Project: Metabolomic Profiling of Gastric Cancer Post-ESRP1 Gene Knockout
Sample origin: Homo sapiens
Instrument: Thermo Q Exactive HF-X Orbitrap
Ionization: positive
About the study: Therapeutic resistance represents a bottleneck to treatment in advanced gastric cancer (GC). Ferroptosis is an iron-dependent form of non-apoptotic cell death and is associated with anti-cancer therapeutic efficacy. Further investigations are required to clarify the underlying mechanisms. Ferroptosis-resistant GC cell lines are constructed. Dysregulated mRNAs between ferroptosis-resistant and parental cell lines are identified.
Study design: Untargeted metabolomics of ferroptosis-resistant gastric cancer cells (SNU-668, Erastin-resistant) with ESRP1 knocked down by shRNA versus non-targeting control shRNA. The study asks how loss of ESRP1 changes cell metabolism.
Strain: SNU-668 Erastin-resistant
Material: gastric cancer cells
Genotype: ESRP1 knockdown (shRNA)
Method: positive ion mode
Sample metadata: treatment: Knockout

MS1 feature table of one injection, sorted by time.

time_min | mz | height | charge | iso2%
1.21 | 303.166 | 8.7e5 | - | -
1.22 | 82.066 | 8.9e6 | - | -
1.22 | 136.076 | 2.6e6 | - | -
1.23 | 135.044 | 8.2e5 | - | -
1.23 | 135.003 | 8.0e5 | - | -
1.24 | 110.009 | 3.9e6 | - | -
1.25 | 81.070 | 1.7e6 | - | -
1.27 | 128.019 | 9.8e6 | - | -
1.27 | 103.112 | 5.4e6 | - | -
1.27 | 119.086 | 3.8e6 | - | -
1.27 | 194.117 | 1.7e6 | - | -
1.27 | 80.948 | 7.7e5 | - | -
1.27 | 82.066 | 9.7e6 | - | -
1.27 | 118.086 | 8.9e6 | - | -
1.27 | 76.040 | 9.1e5 | - | -
1.29 | 114.073 | 6.8e6 | - | -
1.29 | 132.131 | 7.9e5 | - | -
1.31 | 98.984 | 9.6e6 | - | -
1.31 | 90.055 | 4.4e6 | - | -
1.32 | 102.092 | 5.2e6 | - | -
1.32 | 216.617 | 1.8e6 | 2 | -
1.33 | 88.076 | 6.3e6 | - | -
1.33 | 333.176 | 1.2e6 | - | -
1.33 | 241.154 | 1.1e6 | - | -
1.33 | 303.166 | 8.5e5 | - | -
1.33 | 432.226 | 8.4e5 | - | -
1.33 | 342.687 | 8.0e5 | - | -
1.34 | 348.070 | 1.3e7 | 1 | -
1.34 | 162.058 | 1.2e7 | 1 | 4
1.34 | 537.168 | 7.4e6 | 1 | -
1.34 | 284.098 | 6.6e6 | - | -
1.34 | 559.150 | 6.5e6 | 1 | -
1.34 | 310.175 | 6.3e6 | 1 | -
1.34 | 203.139 | 5.6e6 | 1 | -
1.34 | 138.043 | 4.7e6 | - | -
1.34 | 364.064 | 3.9e6 | 1 | -
1.34 | 265.085 | 3.9e6 | - | -
1.34 | 215.139 | 3.1e6 | - | -
1.34 | 268.103 | 3.0e6 | - | -
1.34 | 366.132 | 2.4e6 | - | -
1.34 | 261.144 | 2.3e6 | - | -
1.34 | 239.102 | 2.2e6 | - | -
1.34 | 361.171 | 2.1e6 | - | -
1.34 | 262.164 | 2.1e6 | 2 | -
1.34 | 110.035 | 2.0e6 | - | -
1.34 | 119.035 | 1.8e6 | - | -
1.34 | 270.144 | 1.7e6 | - | -
1.34 | 280.129 | 1.7e6 | - | -
1.34 | 136.062 | 1.6e6 | - | -
1.34 | 127.050 | 1.6e6 | - | -
1.34 | 304.150 | 1.5e6 | - | -
1.34 | 316.186 | 1.5e6 | - | -
1.34 | 173.078 | 1.4e6 | - | -
1.34 | 375.187 | 1.4e6 | - | -
1.34 | 327.166 | 1.3e6 | - | -
1.34 | 288.202 | 1.2e6 | - | -
1.34 | 337.062 | 1.1e6 | - | -
1.34 | 276.155 | 1.1e6 | - | -
1.34 | 223.634 | 1.0e6 | - | -
1.34 | 184.618 | 1.0e6 | - | -
1.34 | 291.622 | 9.6e5 | - | -
1.34 | 327.059 | 9.2e5 | - | -
1.34 | 175.448 | 9.0e5 | - | -
1.34 | 347.192 | 8.9e5 | - | -
1.34 | 112.051 | 8.6e5 | - | -
1.34 | 446.223 | 8.4e5 | - | -
1.34 | 187.108 | 8.3e5 | - | -
1.34 | 201.123 | 8.0e5 | - | -
1.34 | 653.111 | 7.8e5 | - | -
1.34 | 209.636 | 7.8e5 | - | -
1.34 | 386.046 | 7.8e5 | - | -
1.34 | 229.154 | 7.7e5 | - | -
1.34 | 103.112 | 7.1e6 | - | -
1.34 | 575.124 | 4.1e6 | 1 | 8
1.34 | 334.160 | 1.2e6 | - | -
1.34 | 214.634 | 1.0e6 | - | -
1.34 | 144.065 | 1.0e6 | - | -
1.34 | 384.187 | 9.7e5 | - | -
1.34 | 220.063 | 9.6e5 | - | -
1.34 | 370.052 | 9.1e5 | - | -
1.34 | 287.177 | 8.0e5 | - | -
1.34 | 318.165 | 7.7e5 | - | -
1.38 | 464.081 | 1.6e6 | - | -
1.38 | 132.077 | 5.4e6 | - | -
1.39 | 97.065 | 1.8e6 | - | -
1.40 | 82.066 | 1.0e7 | - | -
1.41 | 253.118 | 1.2e6 | - | -
1.44 | 132.077 | 4.3e6 | - | -
1.44 | 129.127 | 1.2e6 | - | -
1.45 | 110.009 | 4.2e6 | - | -
1.45 | 164.074 | 2.1e6 | - | -
1.45 | 128.019 | 1.0e7 | - | -
1.45 | 111.117 | 2.4e6 | - | -
1.45 | 401.213 | 8.5e5 | - | -
1.46 | 102.092 | 5.1e6 | - | -
1.46 | 90.055 | 3.5e6 | - | -
1.46 | 217.154 | 1.6e6 | - | -
1.46 | 107.080 | 1.3e6 | - | -
1.47 | 88.076 | 7.2e6 | - | -
1.47 | 103.054 | 4.5e6 | - | -
1.48 | 82.066 | 9.8e6 | - | -
1.49 | 103.112 | 9.3e6 | 1 | -
1.49 | 110.009 | 4.1e6 | - | -
1.50 | 103.054 | 5.9e6 | - | -
1.51 | 294.144 | 8.4e5 | - | -
1.52 | 81.070 | 2.3e6 | - | -
1.52 | 307.064 | 1.6e6 | - | -
1.53 | 91.058 | 7.8e6 | - | -
1.53 | 86.097 | 5.5e6 | - | -
1.53 | 83.086 | 3.5e6 | - | -
1.54 | 88.076 | 7.3e6 | - | -
1.54 | 121.065 | 6.2e6 | - | -
1.54 | 107.080 | 4.0e6 | - | -
1.54 | 285.082 | 2.1e6 | 1 | -
1.54 | 84.084 | 7.9e5 | - | -
1.55 | 153.041 | 5.3e6 | - | -
1.55 | 132.077 | 3.9e6 | - | -
1.55 | 130.050 | 2.5e6 | - | -
1.55 | 323.038 | 2.3e6 | 1 | -
1.56 | 103.054 | 7.8e6 | - | -
1.56 | 95.086 | 1.2e6 | - | -
1.56 | 88.076 | 7.6e6 | - | -
1.56 | 183.080 | 5.2e6 | - | -
1.57 | 106.073 | 6.5e6 | - | -
1.57 | 271.074 | 2.7e6 | - | -
1.57 | 105.067 | 1.3e6 | - | -
1.57 | 267.133 | 7.7e5 | - | -
1.58 | 133.032 | 9.6e5 | - | -
1.59 | 189.097 | 3.0e6 | - | -
1.59 | 111.117 | 2.7e6 | 1 | -
1.59 | 79.055 | 9.8e5 | - | -
1.59 | 111.081 | 8.4e5 | - | -
1.60 | 128.019 | 1.3e7 | - | -
1.60 | 82.066 | 1.0e7 | - | -
1.60 | 116.071 | 9.3e6 | - | -
1.60 | 105.004 | 6.8e6 | - | -
1.60 | 297.107 | 1.9e6 | - | -
1.60 | 165.061 | 1.0e6 | - | -
1.60 | 195.065 | 9.6e5 | - | -
1.60 | 99.074 | 8.1e5 | - | -
1.60 | 171.108 | 2.8e6 | - | -
1.60 | 171.160 | 2.7e6 | - | -
1.61 | 106.073 | 1.0e7 | - | -
1.61 | 95.049 | 7.2e6 | - | -
1.61 | 131.049 | 4.3e6 | - | -
1.61 | 307.155 | 1.1e6 | - | -
1.62 | 108.086 | 4.0e6 | - | -
1.62 | 105.067 | 2.5e6 | - | -
1.62 | 79.055 | 1.4e6 | - | -
1.62 | 136.080 | 1.2e6 | - | -
1.62 | 215.081 | 1.2e6 | - | -
1.62 | 143.107 | 8.4e5 | - | -
1.63 | 88.076 | 6.7e6 | - | -
1.63 | 154.091 | 2.8e6 | - | -
1.63 | 97.062 | 2.8e6 | - | -
1.63 | 99.075 | 1.3e6 | - | -
1.63 | 166.072 | 1.1e6 | - | -
1.63 | 221.153 | 9.5e5 | - | -
1.63 | 170.111 | 9.3e6 | - | -
1.63 | 112.081 | 4.3e6 | - | -
1.63 | 98.068 | 3.7e6 | - | -
1.63 | 111.074 | 2.0e6 | - | -
1.63 | 120.074 | 1.8e6 | - | -
1.63 | 134.068 | 1.5e6 | - | -
1.63 | 95.080 | 1.5e6 | - | -
1.63 | 239.092 | 1.3e6 | - | -
1.63 | 84.078 | 8.3e5 | - | -
1.63 | 188.076 | 8.0e5 | - | -
1.64 | 106.073 | 1.1e7 | - | -
1.64 | 193.099 | 6.1e6 | 1 | -
1.64 | 135.074 | 3.8e6 | - | -
1.64 | 209.073 | 2.5e6 | - | -
1.64 | 166.074 | 1.9e6 | - | -
1.64 | 172.114 | 1.7e6 | - | -
1.64 | 129.040 | 1.6e6 | - | -
1.64 | 96.056 | 9.9e5 | - | -
1.65 | 121.065 | 7.5e6 | - | -
1.65 | 73.047 | 5.1e6 | - | -
1.65 | 120.076 | 2.6e6 | - | -
1.65 | 94.073 | 1.9e6 | - | -
1.65 | 153.085 | 1.4e6 | - | -
1.66 | 81.070 | 2.2e6 | - | -
1.66 | 108.083 | 1.2e6 | - | -
1.66 | 123.100 | 1.1e6 | - | -
1.66 | 82.066 | 9.8e6 | - | -
1.66 | 166.093 | 5.8e6 | - | -
1.66 | 118.065 | 2.8e6 | - | -
1.66 | 77.039 | 1.3e6 | - | -
1.66 | 171.099 | 1.1e6 | - | -
1.66 | 101.096 | 8.0e5 | - | -
1.67 | 85.085 | 6.4e6 | - | -
1.67 | 302.124 | 1.7e6 | - | -
1.67 | 137.132 | 1.0e6 | - | -
1.67 | 87.044 | 9.5e5 | - | -
1.68 | 107.049 | 9.5e6 | 1 | -
1.68 | 103.112 | 8.3e6 | - | -
1.68 | 119.073 | 2.3e6 | - | -
1.68 | 137.060 | 2.1e6 | - | -
1.69 | 91.055 | 9.1e6 | 1 | -
1.69 | 149.060 | 7.1e6 | - | -
1.69 | 93.070 | 3.7e6 | - | -
1.69 | 234.061 | 2.9e6 | - | -
1.69 | 79.055 | 2.7e6 | - | -
1.69 | 121.078 | 2.0e6 | - | -
1.69 | 105.070 | 1.7e6 | - | -
1.70 | 131.049 | 9.7e6 | 1 | -
1.70 | 121.065 | 8.1e6 | - | -
1.70 | 204.042 | 3.9e6 | 1 | -
1.70 | 167.083 | 2.9e6 | - | -
1.70 | 155.081 | 7.8e5 | - | -
1.70 | 445.119 | 1.3e6 | - | -
1.70 | 77.039 | 1.2e6 | - | -
1.71 | 128.019 | 1.4e7 | - | -
1.71 | 188.068 | 1.0e7 | 1 | -
1.71 | 102.047 | 2.5e6 | - | -
1.71 | 163.112 | 2.1e6 | - | -
1.72 | 168.090 | 2.5e6 | - | -
1.72 | 79.076 | 2.1e6 | - | -
1.72 | 120.088 | 1.3e6 | - | -
1.72 | 86.060 | 9.5e5 | - | -
1.73 | 95.049 | 1.2e7 | 1 | -
1.73 | 371.100 | 1.4e6 | - | -
1.73 | 77.039 | 1.3e6 | - | -
1.73 | 150.063 | 9.5e5 | - | -
1.73 | 85.065 | 7.9e5 | - | -
1.73 | 91.058 | 7.1e6 | - | -
1.73 | 166.047 | 3.9e6 | - | -
1.73 | 120.057 | 2.8e6 | - | -
1.73 | 210.050 | 1.6e6 | - | -
1.74 | 107.049 | 7.4e6 | - | -
1.74 | 120.076 | 2.5e6 | - | -
1.74 | 166.123 | 2.5e6 | - | -
1.74 | 120.077 | 2.1e6 | - | -
1.74 | 149.048 | 1.2e6 | - | -
1.74 | 122.068 | 8.3e5 | - | -
1.75 | 86.097 | 5.1e6 | - | -
1.75 | 120.086 | 2.4e6 | - | -
1.75 | 251.164 | 1.4e6 | - | -
1.75 | 355.069 | 1.1e6 | 1 | -
1.76 | 88.076 | 7.0e6 | - | -
1.76 | 175.001 | 6.0e6 | - | -
1.76 | 226.024 | 8.9e5 | - | -
1.77 | 102.092 | 5.4e6 | - | -
1.77 | 119.086 | 4.5e6 | 1 | -
1.77 | 99.081 | 1.3e6 | - | -
1.77 | 166.129 | 1.2e6 | - | -
1.79 | 102.971 | 1.3e6 | - | -
1.80 | 105.003 | 8.6e6 | - | -
1.80 | 114.073 | 6.6e6 | - | -
1.80 | 81.070 | 2.1e6 | - | -
1.80 | 94.065 | 1.2e6 | - | -
1.80 | 152.036 | 7.8e5 | - | -
1.80 | 110.009 | 6.5e6 | - | -
1.80 | 132.077 | 2.1e6 | - | -
1.80 | 148.051 | 9.2e5 | - | -
1.80 | 132.998 | 8.2e5 | - | -
1.81 | 145.049 | 2.6e6 | - | -
1.83 | 84.960 | 1.3e6 | - | -
1.84 | 114.074 | 7.5e6 | - | -
1.85 | 88.076 | 7.3e6 | - | -
1.85 | 73.047 | 4.6e6 | - | -
1.85 | 97.008 | 8.8e5 | - | -
1.87 | 118.086 | 7.2e6 | - | -
1.87 | 147.050 | 7.2e6 | - | -
1.87 | 114.091 | 4.9e6 | - | -
1.87 | 137.060 | 2.1e6 | 1 | -
1.87 | 106.004 | 1.5e6 | - | -
1.87 | 184.969 | 1.1e6 | - | -
1.88 | 127.112 | 1.7e6 | - | -
1.88 | 134.045 | 1.1e6 | - | -
1.89 | 102.092 | 5.8e6 | - | -
1.89 | 104.107 | 4.7e6 | 1 | -
1.89 | 163.075 | 2.5e6 | - | -
1.90 | 86.993 | 4.9e6 | - | -
1.91 | 159.969 | 1.2e6 | - | -
1.91 | 90.948 | 9.5e5 | - | -
1.92 | 125.112 | 9.4e6 | - | -
1.92 | 132.077 | 2.2e6 | - | -
1.92 | 101.060 | 1.4e6 | - | -
1.92 | 123.014 | 1.1e6 | - | -
1.92 | 88.991 | 7.7e5 | - | -
1.93 | 82.538 | 5.9e6 | - | -
1.94 | 105.004 | 9.0e6 | - | -
1.95 | 74.061 | 3.0e6 | - | -
1.95 | 82.538 | 6.4e6 | - | -
1.97 | 94.045 | 1.7e6 | - | -
1.97 | 156.975 | 8.2e5 | - | -
1.98 | 127.039 | 1.6e6 | - | -
1.99 | 82.538 | 6.1e6 | - | -
1.99 | 137.059 | 2.0e6 | - | -
1.99 | 132.077 | 2.4e6 | - | -
2.00 | 82.066 | 9.8e6 | - | -
2.00 | 102.092 | 5.6e6 | - | -
2.00 | 161.096 | 4.9e6 | - | -
2.00 | 109.101 | 2.0e6 | 1 | -
2.02 | 82.538 | 8.6e6 | - | -
2.03 | 110.009 | 7.3e6 | - | -
2.03 | 90.526 | 2.4e6 | - | -
2.03 | 107.001 | 1.8e6 | - | -
2.03 | 87.081 | 1.5e6 | - | -
2.03 | 83.038 | 1.1e6 | - | -
2.04 | 177.024 | 2.3e6 | 1 | -
2.05 | 127.039 | 1.6e6 | - | -
2.06 | 132.077 | 2.6e6 | - | -
2.06 | 362.155 | 1.4e6 | - | -
2.06 | 224.128 | 6.0e6 | - | -
2.06 | 222.112 | 2.7e6 | - | -
2.07 | 86.097 | 4.0e6 | - | -
2.07 | 199.169 | 2.2e6 | - | -
2.07 | 150.027 | 1.1e6 | - | -
2.08 | 82.066 | 1.1e7 | - | -
2.08 | 88.076 | 7.8e6 | - | -
2.08 | 119.086 | 4.5e6 | - | -
2.09 | 159.014 | 2.3e6 | - | -
2.09 | 97.065 | 2.0e6 | - | -
2.10 | 141.958 | 2.6e6 | - | -
2.14 | 225.131 | 8.2e5 | - | -
2.14 | 136.076 | 7.7e5 | - | -
2.14 | 102.092 | 6.1e6 | - | -
2.15 | 83.038 | 2.0e6 | - | -
2.15 | 137.060 | 1.9e6 | - | -
2.15 | 146.030 | 1.4e6 | - | -
2.15 | 132.077 | 1.3e6 | - | -
2.15 | 215.164 | 8.9e5 | - | -
2.15 | 195.123 | 8.3e5 | - | -
2.17 | 82.066 | 1.2e7 | - | -
2.17 | 82.014 | 3.2e6 | - | -
2.17 | 200.040 | 9.6e5 | - | -
2.20 | 94.045 | 7.3e6 | - | -
2.20 | 419.176 | 3.3e6 | 1 | -
2.20 | 94.546 | 8.8e5 | - | -
2.21 | 219.134 | 2.2e6 | - | -
2.21 | 136.076 | 8.5e5 | - | -
2.22 | 102.092 | 6.8e6 | - | -
2.22 | 103.112 | 5.1e6 | - | -
2.22 | 79.018 | 1.2e6 | - | -
2.23 | 123.040 | 3.0e6 | - | -
2.24 | 194.117 | 1.7e6 | - | -
2.24 | 95.049 | 1.4e6 | - | -
2.25 | 110.009 | 8.1e6 | - | -
2.25 | 246.144 | 1.9e6 | 1 | -
2.25 | 212.121 | 1.9e6 | 2 | -
2.25 | 113.964 | 1.7e6 | - | -
2.25 | 250.093 | 1.5e6 | - | -
2.26 | 182.103 | 1.0e6 | - | -
2.27 | 84.067 | 1.2e6 | - | -
2.28 | 95.049 | 1.3e6 | - | -
2.28 | 94.546 | 1.4e6 | - | -
2.28 | 136.076 | 9.3e5 | - | -
2.29 | 110.009 | 7.6e6 | - | -
2.29 | 83.536 | 4.3e6 | - | -
2.29 | 295.128 | 1.6e6 | 1 | -
2.32 | 82.066 | 1.2e7 | - | -
2.32 | 102.092 | 7.5e6 | - | -
2.32 | 90.526 | 4.0e6 | - | -
2.32 | 118.035 | 1.2e6 | - | -
2.32 | 94.045 | 1.2e7 | 1 | -
2.32 | 81.521 | 1.6e6 | - | -
2.32 | 136.076 | 1.0e6 | - | -
2.33 | 123.040 | 4.6e6 | - | -
2.34 | 440.965 | 2.9e6 | 2 | -
2.34 | 441.215 | 2.8e6 | - | -
2.34 | 587.618 | 1.7e6 | 3 | -
2.34 | 272.160 | 1.1e6 | 2 | -
2.35 | 110.009 | 7.9e6 | - | -
2.35 | 82.014 | 4.4e6 | - | -
2.36 | 260.160 | 1.3e6 | - | -
2.37 | 88.076 | 7.0e6 | - | -
2.37 | 381.721 | 7.9e5 | - | -
2.38 | 100.025 | 7.8e6 | 1 | -
2.38 | 114.074 | 7.7e6 | 1 | -
2.38 | 95.044 | 2.4e6 | - | -
2.38 | 85.029 | 1.4e6 | - | -
2.38 | 98.512 | 1.3e6 | - | -
2.38 | 84.067 | 1.2e6 | - | -
2.38 | 254.817 | 1.1e6 | 3 | -
2.38 | 209.126 | 1.0e6 | - | -
2.38 | 117.991 | 7.8e5 | - | -
2.39 | 82.014 | 4.8e6 | - | -
2.39 | 83.536 | 4.6e6 | - | -
2.39 | 83.038 | 4.0e6 | - | -
2.39 | 170.081 | 1.8e6 | - | -
2.39 | 71.030 | 1.3e6 | - | -
2.39 | 94.546 | 2.0e6 | - | -
2.39 | 91.045 | 1.2e6 | - | -
2.39 | 141.051 | 8.7e5 | - | -
2.40 | 123.040 | 5.2e6 | 1 | -
2.40 | 125.112 | 2.4e6 | - | -
2.40 | 208.647 | 2.2e6 | 2 | -
2.40 | 74.033 | 1.0e6 | - | -
2.40 | 89.507 | 7.8e5 | - | -
2.41 | 203.139 | 2.1e6 | - | -
2.41 | 102.022 | 1.2e6 | - | -
2.41 | 233.099 | 8.2e5 | - | -
2.41 | 130.159 | 7.8e5 | - | -
2.42 | 355.676 | 6.0e6 | 2 | -
2.42 | 318.166 | 3.6e6 | 1 | -
2.43 | 386.555 | 4.1e6 | 3 | -
2.43 | 295.181 | 1.4e6 | 2 | -
2.43 | 370.729 | 1.3e6 | 2 | -
